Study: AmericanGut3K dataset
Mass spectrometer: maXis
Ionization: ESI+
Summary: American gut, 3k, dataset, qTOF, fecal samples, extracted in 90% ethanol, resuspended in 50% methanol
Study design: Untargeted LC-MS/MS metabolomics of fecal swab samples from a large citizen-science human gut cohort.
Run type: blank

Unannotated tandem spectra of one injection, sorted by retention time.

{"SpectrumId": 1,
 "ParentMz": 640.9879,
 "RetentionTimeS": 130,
 "mz_values": [203.970, 244.923, 245.935, 250.925, 252.927, 308.936, 308.970, 366.007, 392.969, 414.804, 483.503, 487.769, 519.004, 522.000, 580.065, 582.010, 601.822, 602.016, 602.431, 603.014, 637.216, 640.996],
 "intensity_values": [171, 171, 236, 136, 200, 171, 271, 150, 150, 236, 200, 171, 171, 143, 257, 150, 157, 936, 221, 250, 164, 1000]}

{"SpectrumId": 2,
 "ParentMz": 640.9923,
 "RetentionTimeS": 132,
 "mz_values": [125.996, 273.925, 331.937, 355.219, 374.209, 461.993, 477.026, 489.867, 502.003, 518.009, 540.957, 576.456, 579.846, 582.024, 602.024, 602.135, 603.031, 604.024, 616.907, 631.013, 637.978, 640.999],
 "intensity_values": [203, 139, 102, 177, 102, 123, 102, 144, 91, 102, 107, 166, 128, 230, 551, 91, 241, 139, 96, 198, 155, 1000]}

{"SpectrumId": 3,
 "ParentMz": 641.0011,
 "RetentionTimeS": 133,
 "mz_values": [210.980, 325.834, 326.873, 327.958, 360.849, 374.937, 393.974, 456.531, 462.860, 477.034, 477.973, 486.335, 497.998, 517.996, 562.011, 573.319, 602.009, 603.035, 604.746, 609.068, 620.010, 641.004],
 "intensity_values": [133, 106, 106, 142, 142, 97, 124, 111, 97, 93, 93, 102, 115, 97, 181, 93, 310, 173, 102, 97, 102, 1000]}

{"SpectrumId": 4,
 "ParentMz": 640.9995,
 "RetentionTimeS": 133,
 "mz_values": [125.027, 267.111, 276.933, 285.951, 394.157, 408.831, 434.772, 436.847, 473.246, 499.997, 511.936, 517.999, 533.867, 562.030, 572.927, 576.796, 586.440, 586.997, 590.881, 595.810, 602.022, 635.952],
 "intensity_values": [110, 138, 110, 254, 122, 127, 160, 110, 138, 155, 204, 122, 138, 138, 160, 215, 138, 122, 116, 127, 1000, 182]}

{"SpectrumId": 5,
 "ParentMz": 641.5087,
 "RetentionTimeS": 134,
 "mz_values": [210.918, 237.968, 245.937, 258.927, 287.941, 297.995, 329.970, 347.183, 353.824, 477.992, 480.878, 519.001, 521.969, 521.998, 542.013, 555.773, 579.028, 582.001, 601.022, 601.873, 602.010, 637.981],
 "intensity_values": [464, 393, 446, 411, 607, 714, 482, 446, 500, 429, 518, 429, 411, 1000, 625, 518, 643, 625, 571, 429, 982, 625]}

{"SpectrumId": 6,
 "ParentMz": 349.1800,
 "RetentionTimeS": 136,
 "mz_values": [114.132, 182.967, 227.194, 236.958, 248.858, 258.984, 262.911, 267.155, 267.728, 281.707, 281.874, 302.850, 302.947, 313.933, 315.016, 319.155, 321.922, 329.995, 330.852, 338.011, 347.188, 349.182],
 "intensity_values": [50, 50, 104, 52, 50, 52, 64, 74, 62, 71, 55, 55, 57, 52, 52, 67, 78, 52, 64, 86, 71, 1000]}

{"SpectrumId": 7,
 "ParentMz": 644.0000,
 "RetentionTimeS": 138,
 "mz_values": [163.945, 184.964, 243.931, 248.918, 253.009, 254.927, 267.939, 276.021, 310.971, 333.837, 347.894, 350.878, 353.939, 354.934, 363.259, 384.855, 488.917, 517.989, 567.320, 602.033, 641.005, 641.494],
 "intensity_values": [261, 273, 261, 330, 330, 307, 227, 364, 284, 295, 284, 273, 227, 432, 273, 216, 330, 239, 295, 648, 1000, 239]}

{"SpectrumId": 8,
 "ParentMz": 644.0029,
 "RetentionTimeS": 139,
 "mz_values": [233.878, 255.938, 282.902, 287.946, 311.959, 316.940, 318.925, 330.914, 404.147, 454.695, 473.999, 499.970, 506.935, 568.800, 598.929, 601.987, 602.024, 619.970, 641.005, 641.187, 641.513, 642.010],
 "intensity_values": [187, 167, 174, 208, 146, 201, 174, 146, 236, 153, 264, 236, 187, 174, 180, 340, 639, 201, 1000, 222, 451, 160]}

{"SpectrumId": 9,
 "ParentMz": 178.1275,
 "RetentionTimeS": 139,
 "mz_values": [99.001, 101.004, 114.963, 119.048, 120.048, 130.885, 135.947, 141.958, 155.974, 158.050, 168.047],
 "intensity_values": [418, 329, 405, 1000, 278, 291, 291, 342, 355, 355, 570]}

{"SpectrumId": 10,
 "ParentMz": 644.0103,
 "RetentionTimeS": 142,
 "mz_values": [228.974, 246.925, 334.944, 386.424, 452.062, 455.956, 503.043, 518.004, 522.007, 522.894, 526.971, 530.180, 562.004, 580.560, 582.021, 584.804, 602.033, 637.966, 641.008, 641.198, 641.496, 644.011],
 "intensity_values": [46, 52, 40, 40, 40, 43, 40, 70, 50, 53, 64, 53, 59, 50, 58, 36, 144, 38, 201, 53, 70, 1000]}

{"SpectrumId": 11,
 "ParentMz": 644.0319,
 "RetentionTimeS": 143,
 "mz_values": [83.020, 205.876, 271.928, 277.162, 437.986, 442.387, 512.403, 514.970, 517.998, 521.797, 521.919, 553.779, 558.139, 583.014, 585.924, 587.258, 601.990, 602.030, 622.031, 637.980, 640.988, 641.492],
 "intensity_values": [297, 297, 275, 374, 253, 451, 440, 352, 374, 319, 253, 297, 231, 297, 286, 264, 594, 736, 692, 429, 1000, 407]}

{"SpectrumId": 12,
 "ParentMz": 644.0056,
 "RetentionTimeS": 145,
 "mz_values": [127.106, 139.876, 157.001, 278.881, 279.005, 339.218, 391.950, 438.844, 466.865, 468.781, 519.975, 532.285, 543.006, 562.009, 582.017, 590.763, 602.011, 623.025, 641.001, 641.500, 641.932, 644.004],
 "intensity_values": [97, 91, 64, 83, 72, 97, 61, 69, 72, 80, 64, 72, 66, 78, 61, 69, 241, 94, 313, 83, 66, 1000]}

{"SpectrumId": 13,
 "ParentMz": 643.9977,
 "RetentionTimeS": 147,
 "mz_values": [125.036, 179.013, 204.887, 229.918, 247.930, 290.937, 309.022, 310.880, 337.191, 455.963, 456.067, 546.834, 559.854, 569.175, 582.017, 591.893, 599.993, 600.921, 602.025, 641.007, 641.502, 641.987],
 "intensity_values": [215, 185, 267, 222, 355, 207, 200, 185, 244, 215, 222, 193, 222, 230, 200, 193, 193, 319, 607, 1000, 978, 185]}

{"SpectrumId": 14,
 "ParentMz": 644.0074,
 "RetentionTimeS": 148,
 "mz_values": [212.913, 308.954, 350.954, 389.026, 393.980, 409.890, 430.861, 452.680, 475.985, 519.937, 521.005, 535.600, 536.777, 555.971, 568.874, 602.015, 602.053, 619.985, 626.058, 641.001, 641.487, 644.011],
 "intensity_values": [28, 30, 30, 30, 30, 28, 31, 31, 32, 36, 33, 27, 27, 27, 30, 78, 69, 31, 31, 194, 37, 1000]}

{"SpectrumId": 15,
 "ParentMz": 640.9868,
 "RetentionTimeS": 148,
 "mz_values": [188.927, 200.977, 210.919, 246.911, 269.935, 270.008, 271.966, 290.942, 386.050, 433.970, 435.847, 464.903, 489.421, 498.077, 543.399, 551.888, 560.943, 561.494, 582.005, 602.023, 603.028, 622.029],
 "intensity_values": [429, 400, 343, 414, 529, 472, 343, 715, 457, 329, 386, 414, 486, 486, 343, 400, 357, 700, 386, 1000, 386, 357]}

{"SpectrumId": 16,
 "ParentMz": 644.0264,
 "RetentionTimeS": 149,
 "mz_values": [232.934, 288.884, 294.851, 295.960, 353.960, 370.842, 372.873, 390.836, 414.251, 415.988, 458.976, 485.070, 494.880, 508.738, 516.750, 537.065, 552.230, 582.009, 602.032, 635.510, 641.005, 641.505],
 "intensity_values": [319, 227, 176, 252, 277, 176, 193, 168, 185, 277, 218, 168, 244, 244, 277, 185, 193, 252, 975, 227, 1000, 429]}

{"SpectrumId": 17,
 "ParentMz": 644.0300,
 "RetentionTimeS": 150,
 "mz_values": [265.945, 281.002, 314.929, 336.943, 391.979, 444.876, 507.238, 517.990, 541.010, 561.979, 562.024, 575.515, 583.032, 601.965, 602.014, 603.025, 611.216, 622.021, 640.950, 641.004, 641.492, 642.008],
 "intensity_values": [206, 96, 96, 92, 101, 145, 101, 162, 232, 105, 96, 140, 123, 136, 565, 101, 149, 127, 110, 1000, 254, 110]}

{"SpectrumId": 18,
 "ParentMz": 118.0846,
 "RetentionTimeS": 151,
 "mz_values": [116.968, 117.071, 118.063, 118.086],
 "intensity_values": [127, 132, 73, 1000]}

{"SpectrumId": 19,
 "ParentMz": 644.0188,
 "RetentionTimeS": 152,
 "mz_values": [125.991, 204.854, 225.993, 227.018, 235.174, 253.930, 317.035, 389.099, 390.023, 396.815, 434.697, 455.877, 499.708, 506.944, 521.999, 554.388, 602.022, 606.912, 641.005, 641.509, 641.991, 644.012],
 "intensity_values": [45, 48, 52, 43, 65, 43, 61, 85, 48, 45, 58, 45, 52, 45, 63, 45, 312, 59, 321, 50, 48, 1000]}

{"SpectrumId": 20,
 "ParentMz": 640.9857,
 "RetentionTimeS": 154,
 "mz_values": [158.944, 224.068, 250.952, 254.949, 307.825, 329.948, 365.830, 370.947, 373.063, 393.977, 396.973, 413.964, 418.950, 501.996, 515.721, 522.494, 568.766, 602.021, 603.030, 607.139, 622.048, 637.969],
 "intensity_values": [177, 261, 215, 361, 223, 185, 223, 269, 161, 154, 154, 161, 254, 177, 200, 277, 200, 1000, 200, 223, 254, 169]}

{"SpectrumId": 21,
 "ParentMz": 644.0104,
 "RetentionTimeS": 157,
 "mz_values": [223.119, 275.967, 287.954, 329.974, 382.908, 433.998, 440.971, 450.903, 465.954, 467.420, 467.530, 502.993, 517.947, 518.903, 559.923, 581.655, 602.021, 622.026, 640.998, 641.254, 641.508, 644.012],
 "intensity_values": [59, 101, 59, 56, 61, 70, 54, 73, 80, 70, 77, 56, 73, 59, 61, 61, 139, 61, 380, 68, 146, 1000]}

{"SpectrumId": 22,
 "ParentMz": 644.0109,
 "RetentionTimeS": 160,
 "mz_values": [186.962, 193.083, 243.940, 270.946, 296.862, 370.945, 423.013, 453.229, 478.989, 492.940, 513.492, 517.364, 531.939, 577.956, 583.765, 602.026, 612.980, 638.984, 641.006, 641.506, 642.016, 644.013],
 "intensity_values": [38, 45, 40, 49, 38, 41, 56, 40, 56, 45, 83, 57, 40, 38, 56, 148, 38, 46, 121, 110, 51, 1000]}

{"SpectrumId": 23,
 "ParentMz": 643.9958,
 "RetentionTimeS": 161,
 "mz_values": [187.964, 227.956, 244.931, 249.002, 258.982, 289.959, 290.926, 291.844, 311.941, 367.925, 394.953, 428.851, 435.745, 540.004, 543.852, 579.755, 595.469, 602.024, 602.977, 603.014, 641.002, 641.506],
 "intensity_values": [180, 186, 168, 150, 162, 281, 180, 150, 150, 156, 144, 174, 180, 204, 174, 186, 168, 204, 168, 216, 1000, 323]}

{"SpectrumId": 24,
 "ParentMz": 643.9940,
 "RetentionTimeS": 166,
 "mz_values": [195.151, 243.933, 284.042, 288.877, 340.879, 411.823, 418.972, 454.929, 457.927, 458.996, 500.783, 515.949, 518.023, 542.016, 562.010, 573.979, 602.026, 603.028, 618.750, 641.000, 641.457, 641.508],
 "intensity_values": [226, 302, 424, 274, 274, 302, 302, 198, 217, 179, 198, 311, 217, 198, 208, 189, 1000, 179, 217, 953, 255, 302]}

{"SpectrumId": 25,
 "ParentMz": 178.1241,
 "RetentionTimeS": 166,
 "mz_values": [91.056, 114.984, 117.930, 119.051, 137.961, 154.951, 178.122],
 "intensity_values": [81, 63, 49, 237, 61, 56, 1000]}

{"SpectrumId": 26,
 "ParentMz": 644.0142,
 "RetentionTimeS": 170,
 "mz_values": [82.944, 185.954, 209.062, 228.899, 268.813, 288.926, 395.359, 420.832, 471.931, 500.990, 518.001, 547.090, 551.818, 557.986, 601.984, 602.029, 603.004, 604.021, 640.999, 641.489, 642.006, 644.011],
 "intensity_values": [45, 52, 40, 38, 45, 42, 42, 47, 38, 42, 82, 40, 38, 49, 49, 127, 70, 45, 389, 45, 40, 1000]}

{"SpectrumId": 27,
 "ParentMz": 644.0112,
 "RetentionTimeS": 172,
 "mz_values": [184.965, 192.969, 209.950, 232.925, 288.990, 302.929, 316.951, 329.949, 334.987, 382.979, 469.965, 516.526, 526.822, 540.017, 582.013, 602.028, 603.041, 631.849, 636.924, 641.002, 641.501, 644.013],
 "intensity_values": [28, 37, 38, 34, 34, 28, 34, 36, 29, 30, 30, 32, 38, 45, 42, 78, 43, 34, 30, 219, 100, 1000]}

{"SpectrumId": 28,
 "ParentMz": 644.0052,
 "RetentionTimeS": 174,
 "mz_values": [254.921, 267.978, 272.937, 296.832, 332.899, 337.002, 395.117, 433.970, 438.707, 455.980, 456.253, 459.996, 472.013, 556.951, 561.011, 562.001, 601.984, 602.030, 622.032, 640.949, 641.004, 644.005],
 "intensity_values": [53, 56, 58, 82, 69, 66, 87, 56, 63, 56, 56, 66, 56, 98, 66, 69, 53, 225, 66, 82, 159, 1000]}

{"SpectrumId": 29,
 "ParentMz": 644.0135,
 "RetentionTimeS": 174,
 "mz_values": [165.937, 210.921, 265.832, 274.944, 286.929, 290.910, 290.944, 298.140, 412.681, 425.069, 455.981, 468.767, 540.990, 580.739, 582.019, 589.056, 595.930, 602.022, 603.031, 633.392, 640.997, 644.010],
 "intensity_values": [87, 84, 72, 66, 75, 90, 72, 90, 81, 64, 90, 64, 72, 98, 176, 90, 84, 335, 95, 69, 251, 1000]}

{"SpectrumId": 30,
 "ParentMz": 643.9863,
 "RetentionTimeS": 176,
 "mz_values": [168.003, 262.994, 263.947, 268.989, 282.813, 367.190, 398.864, 426.981, 430.709, 479.992, 497.989, 545.027, 582.917, 592.847, 601.880, 602.009, 603.031, 612.916, 639.959, 641.010, 641.504, 641.698],
 "intensity_values": [79, 83, 83, 146, 92, 88, 88, 92, 88, 96, 83, 104, 88, 88, 117, 346, 88, 112, 83, 1000, 358, 100]}

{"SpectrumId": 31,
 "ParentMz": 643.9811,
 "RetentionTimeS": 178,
 "mz_values": [191.959, 247.931, 286.936, 290.893, 331.207, 342.977, 347.965, 402.886, 422.725, 522.019, 526.852, 556.753, 559.959, 562.015, 582.015, 601.946, 602.029, 614.861, 625.294, 641.000, 641.499, 642.021],
 "intensity_values": [182, 153, 182, 197, 160, 255, 153, 190, 168, 219, 204, 160, 233, 336, 460, 226, 1000, 160, 175, 861, 591, 248]}

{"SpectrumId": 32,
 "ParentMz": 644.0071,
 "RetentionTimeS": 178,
 "mz_values": [121.099, 135.002, 246.915, 255.228, 343.663, 389.945, 392.431, 416.850, 446.651, 542.011, 561.529, 570.783, 582.007, 582.975, 588.627, 601.977, 602.018, 603.030, 641.003, 641.507, 641.970, 644.009],
 "intensity_values": [77, 64, 57, 93, 61, 87, 64, 73, 59, 59, 57, 77, 93, 71, 61, 112, 196, 100, 196, 82, 80, 1000]}

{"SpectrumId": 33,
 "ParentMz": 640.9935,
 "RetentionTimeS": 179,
 "mz_values": [172.969, 200.888, 246.920, 363.004, 387.278, 388.995, 414.971, 420.845, 426.461, 457.731, 459.972, 556.168, 558.914, 563.824, 573.656, 582.007, 590.837, 592.953, 602.023, 608.821, 622.032, 641.003],
 "intensity_values": [149, 140, 135, 107, 107, 126, 135, 144, 130, 107, 112, 153, 126, 177, 144, 260, 121, 130, 814, 140, 270, 1000]}

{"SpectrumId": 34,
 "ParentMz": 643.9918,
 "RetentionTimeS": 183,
 "mz_values": [154.928, 173.138, 228.904, 245.934, 246.870, 271.988, 277.042, 339.226, 470.534, 496.777, 520.988, 527.522, 528.864, 542.859, 544.906, 578.959, 602.014, 619.897, 622.023, 640.996, 641.464, 641.987],
 "intensity_values": [164, 234, 219, 289, 172, 211, 180, 211, 211, 180, 203, 180, 180, 172, 219, 219, 281, 195, 242, 1000, 289, 195]}

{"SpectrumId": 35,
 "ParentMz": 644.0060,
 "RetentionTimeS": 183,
 "mz_values": [228.907, 248.979, 256.977, 357.239, 454.368, 455.975, 457.985, 479.975, 540.026, 541.954, 558.945, 560.976, 574.996, 598.954, 602.030, 602.053, 625.264, 628.938, 639.963, 641.001, 641.502, 644.007],
 "intensity_values": [89, 89, 83, 111, 86, 98, 86, 98, 117, 92, 127, 89, 92, 89, 121, 159, 102, 102, 117, 527, 225, 1000]}

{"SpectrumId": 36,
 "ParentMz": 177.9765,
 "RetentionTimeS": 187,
 "mz_values": [91.055, 116.002, 119.049, 135.948, 136.931, 140.962, 141.003, 150.015, 158.961, 167.018],
 "intensity_values": [769, 1000, 654, 462, 423, 327, 558, 423, 596, 404]}

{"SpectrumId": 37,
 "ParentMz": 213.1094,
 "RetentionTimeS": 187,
 "mz_values": [84.959, 155.036, 166.994, 169.077, 172.022, 172.953, 180.981, 182.923, 186.937, 194.985, 195.137, 198.147, 213.110],
 "intensity_values": [229, 75, 120, 58, 86, 96, 65, 103, 82, 55, 144, 82, 1000]}

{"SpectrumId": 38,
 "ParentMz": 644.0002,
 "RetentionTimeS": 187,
 "mz_values": [206.064, 217.940, 304.905, 371.008, 393.980, 400.221, 430.079, 446.874, 453.178, 485.498, 522.979, 539.972, 568.963, 582.017, 602.019, 602.529, 622.030, 640.828, 640.927, 641.011, 641.293, 641.512],
 "intensity_values": [203, 285, 171, 171, 309, 293, 195, 195, 179, 317, 171, 415, 171, 285, 602, 203, 455, 293, 285, 1000, 195, 374]}

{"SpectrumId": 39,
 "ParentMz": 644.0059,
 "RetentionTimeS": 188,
 "mz_values": [195.025, 246.923, 266.976, 285.957, 339.070, 377.351, 410.235, 416.959, 459.979, 478.992, 578.263, 582.026, 602.022, 603.034, 621.122, 622.040, 628.154, 640.339, 640.999, 641.499, 642.011, 644.014],
 "intensity_values": [38, 47, 46, 53, 38, 50, 49, 41, 38, 47, 43, 65, 152, 38, 40, 78, 49, 40, 236, 38, 49, 1000]}

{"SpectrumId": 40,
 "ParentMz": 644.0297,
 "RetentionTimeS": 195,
 "mz_values": [172.031, 194.932, 219.979, 233.999, 243.123, 300.997, 324.985, 358.952, 391.859, 400.866, 446.546, 543.001, 558.869, 573.937, 586.904, 594.431, 602.019, 615.967, 621.410, 635.307, 641.008, 641.513],
 "intensity_values": [158, 197, 151, 151, 184, 191, 171, 197, 151, 151, 184, 283, 165, 171, 211, 263, 454, 158, 230, 184, 1000, 441]}

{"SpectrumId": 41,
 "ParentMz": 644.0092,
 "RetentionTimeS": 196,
 "mz_values": [131.053, 196.927, 199.101, 228.975, 230.992, 258.812, 270.956, 287.962, 290.912, 294.955, 338.799, 348.120, 422.929, 509.346, 513.566, 562.021, 580.986, 595.964, 596.775, 602.021, 641.004, 644.009],
 "intensity_values": [91, 72, 114, 65, 65, 69, 82, 105, 82, 91, 91, 88, 85, 95, 75, 180, 69, 69, 78, 343, 327, 1000]}

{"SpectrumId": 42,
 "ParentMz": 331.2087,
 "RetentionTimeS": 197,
 "mz_values": [131.005, 135.089, 137.027, 140.041, 142.899, 160.992, 194.956, 203.105, 204.940, 217.118, 221.152, 261.998, 263.049, 306.907, 326.962, 329.078, 329.199, 331.207],
 "intensity_values": [114, 75, 69, 86, 58, 53, 78, 66, 72, 61, 47, 64, 47, 66, 69, 86, 194, 1000]}

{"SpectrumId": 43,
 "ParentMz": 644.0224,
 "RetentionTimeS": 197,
 "mz_values": [249.996, 331.948, 358.916, 360.879, 361.975, 370.886, 386.032, 415.980, 416.891, 441.177, 528.185, 544.111, 550.078, 553.690, 556.760, 562.018, 587.968, 600.952, 602.015, 603.021, 641.016, 642.219],
 "intensity_values": [175, 219, 202, 202, 210, 184, 202, 246, 254, 202, 289, 228, 263, 263, 289, 210, 184, 246, 588, 316, 1000, 298]}

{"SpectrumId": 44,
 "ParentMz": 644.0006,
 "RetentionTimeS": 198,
 "mz_values": [261.066, 284.015, 290.919, 344.886, 352.946, 414.807, 426.907, 501.793, 506.955, 508.046, 530.584, 532.219, 560.154, 560.864, 562.598, 600.988, 601.960, 602.030, 603.013, 624.035, 641.006, 641.500],
 "intensity_values": [170, 170, 127, 101, 140, 105, 127, 92, 144, 96, 118, 105, 96, 96, 127, 87, 109, 424, 210, 101, 1000, 188]}

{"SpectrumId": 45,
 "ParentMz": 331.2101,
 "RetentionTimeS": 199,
 "mz_values": [85.064, 149.133, 157.022, 157.081, 165.042, 203.964, 205.005, 229.119, 237.880, 240.913, 249.047, 264.866, 286.099, 308.985, 325.990, 327.931, 329.190, 331.210],
 "intensity_values": [43, 22, 21, 21, 25, 26, 21, 53, 25, 29, 36, 27, 21, 37, 23, 48, 107, 1000]}

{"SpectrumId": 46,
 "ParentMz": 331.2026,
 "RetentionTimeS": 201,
 "mz_values": [84.962, 95.086, 117.074, 142.014, 192.989, 208.020, 211.167, 223.018, 224.936, 227.012, 227.204, 232.162, 257.165, 263.087, 279.224, 284.022, 286.071, 306.928, 307.971, 329.102, 329.194, 331.207],
 "intensity_values": [74, 46, 59, 76, 59, 46, 85, 59, 78, 46, 48, 48, 111, 35, 48, 52, 52, 46, 56, 50, 191, 1000]}

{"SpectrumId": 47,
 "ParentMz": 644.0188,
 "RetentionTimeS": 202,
 "mz_values": [208.969, 225.997, 272.901, 314.845, 343.895, 345.996, 349.233, 352.030, 431.342, 436.892, 490.963, 495.166, 533.381, 566.618, 600.842, 601.918, 602.018, 620.731, 622.016, 641.006, 642.022, 644.012],
 "intensity_values": [47, 66, 66, 66, 80, 86, 47, 55, 58, 88, 80, 58, 72, 72, 55, 69, 105, 61, 88, 425, 202, 1000]}

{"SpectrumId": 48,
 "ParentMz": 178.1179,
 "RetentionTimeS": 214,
 "mz_values": [91.053, 97.994, 119.050, 125.961, 134.013, 137.009, 166.077, 172.024, 178.121],
 "intensity_values": [68, 66, 290, 79, 82, 74, 84, 103, 1000]}

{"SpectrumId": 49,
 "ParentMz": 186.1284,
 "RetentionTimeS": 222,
 "mz_values": [75.026, 76.029, 100.075, 127.098, 139.991, 146.961, 147.051, 157.906, 159.003, 163.000, 163.115, 180.015, 180.941, 181.124, 181.955, 182.133, 186.125],
 "intensity_values": [205, 128, 64, 101, 67, 64, 84, 54, 118, 91, 1000, 74, 108, 84, 128, 172, 74]}

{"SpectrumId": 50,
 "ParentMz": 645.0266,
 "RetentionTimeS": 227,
 "mz_values": [177.034, 189.029, 224.978, 232.891, 245.930, 258.991, 305.002, 327.178, 368.879, 441.247, 459.071, 466.990, 478.934, 486.953, 538.935, 568.402, 569.453, 577.116, 607.495, 624.903, 641.501, 645.018],
 "intensity_values": [346, 320, 333, 295, 244, 346, 257, 333, 359, 564, 385, 257, 359, 308, 308, 295, 398, 269, 295, 320, 308, 1000]}

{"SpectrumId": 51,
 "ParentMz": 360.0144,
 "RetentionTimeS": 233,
 "mz_values": [99.985, 145.044, 169.989, 178.134, 211.971, 225.110, 242.076, 254.938, 255.212, 276.841, 277.945, 287.140, 292.110, 308.912, 320.113, 333.947, 337.062],
 "intensity_values": [604, 814, 582, 744, 512, 395, 674, 372, 674, 628, 419, 465, 674, 698, 721, 488, 1000]}

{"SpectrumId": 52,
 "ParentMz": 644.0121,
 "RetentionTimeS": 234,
 "mz_values": [96.021, 290.947, 296.967, 309.941, 314.926, 317.946, 337.027, 371.969, 451.162, 464.231, 496.251, 540.006, 541.978, 557.671, 582.004, 592.011, 602.019, 623.075, 627.002, 641.004, 641.741, 644.012],
 "intensity_values": [95, 123, 102, 83, 77, 117, 74, 92, 77, 95, 154, 77, 111, 77, 80, 108, 234, 108, 83, 200, 77, 1000]}

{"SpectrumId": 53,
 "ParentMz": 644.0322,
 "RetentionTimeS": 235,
 "mz_values": [80.948, 151.077, 185.024, 190.926, 253.878, 257.915, 306.934, 316.940, 342.919, 347.050, 355.952, 398.483, 418.939, 427.011, 443.709, 477.043, 558.512, 562.019, 574.620, 622.030, 623.019, 641.000],
 "intensity_values": [320, 280, 200, 310, 310, 230, 240, 220, 310, 300, 270, 300, 300, 240, 240, 220, 230, 210, 250, 390, 240, 1000]}

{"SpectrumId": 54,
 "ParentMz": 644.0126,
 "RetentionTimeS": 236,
 "mz_values": [163.016, 224.946, 245.929, 290.190, 354.818, 383.178, 479.967, 521.920, 523.292, 532.019, 536.606, 537.043, 539.320, 570.911, 574.970, 585.265, 599.000, 602.006, 602.794, 641.007, 641.253, 644.009],
 "intensity_values": [64, 72, 64, 58, 72, 75, 61, 61, 64, 75, 91, 69, 133, 66, 75, 77, 66, 105, 69, 168, 110, 1000]}

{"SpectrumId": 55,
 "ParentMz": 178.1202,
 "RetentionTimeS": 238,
 "mz_values": [87.977, 91.055, 119.047, 125.971, 135.943, 149.009, 175.004, 178.122],
 "intensity_values": [43, 80, 119, 41, 41, 37, 68, 1000]}

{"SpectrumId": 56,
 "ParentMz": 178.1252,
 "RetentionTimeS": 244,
 "mz_values": [109.100, 118.923, 119.032, 119.048, 149.012, 153.926, 154.928],
 "intensity_values": [293, 192, 313, 1000, 161, 475, 222]}

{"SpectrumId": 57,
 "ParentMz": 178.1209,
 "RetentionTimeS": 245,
 "mz_values": [91.054, 92.059, 119.050, 123.096, 151.092, 153.929, 154.151, 155.974, 178.122],
 "intensity_values": [48, 83, 209, 63, 86, 81, 58, 60, 1000]}

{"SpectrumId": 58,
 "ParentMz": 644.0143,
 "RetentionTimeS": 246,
 "mz_values": [191.983, 228.929, 230.955, 347.251, 363.147, 372.936, 398.949, 482.245, 494.188, 514.493, 547.900, 563.096, 579.034, 600.011, 602.027, 620.863, 623.043, 638.005, 640.989, 641.031, 641.498, 644.011],
 "intensity_values": [95, 71, 83, 89, 74, 98, 77, 89, 83, 80, 77, 112, 89, 83, 86, 80, 77, 86, 213, 124, 157, 1000]}

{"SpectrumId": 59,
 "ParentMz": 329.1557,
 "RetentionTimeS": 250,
 "mz_values": [121.035, 124.082, 125.086, 157.104, 203.850, 222.935, 281.944, 283.152, 289.211, 295.225, 300.865, 309.978, 311.189, 312.012, 329.157],
 "intensity_values": [126, 95, 64, 89, 64, 61, 64, 68, 101, 95, 83, 98, 68, 61, 1000]}

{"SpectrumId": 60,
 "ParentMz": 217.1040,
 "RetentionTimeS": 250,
 "mz_values": [109.098, 185.097, 191.960, 194.978, 194.999, 204.121, 206.064, 212.049, 217.104],
 "intensity_values": [52, 94, 58, 68, 107, 110, 65, 110, 1000]}
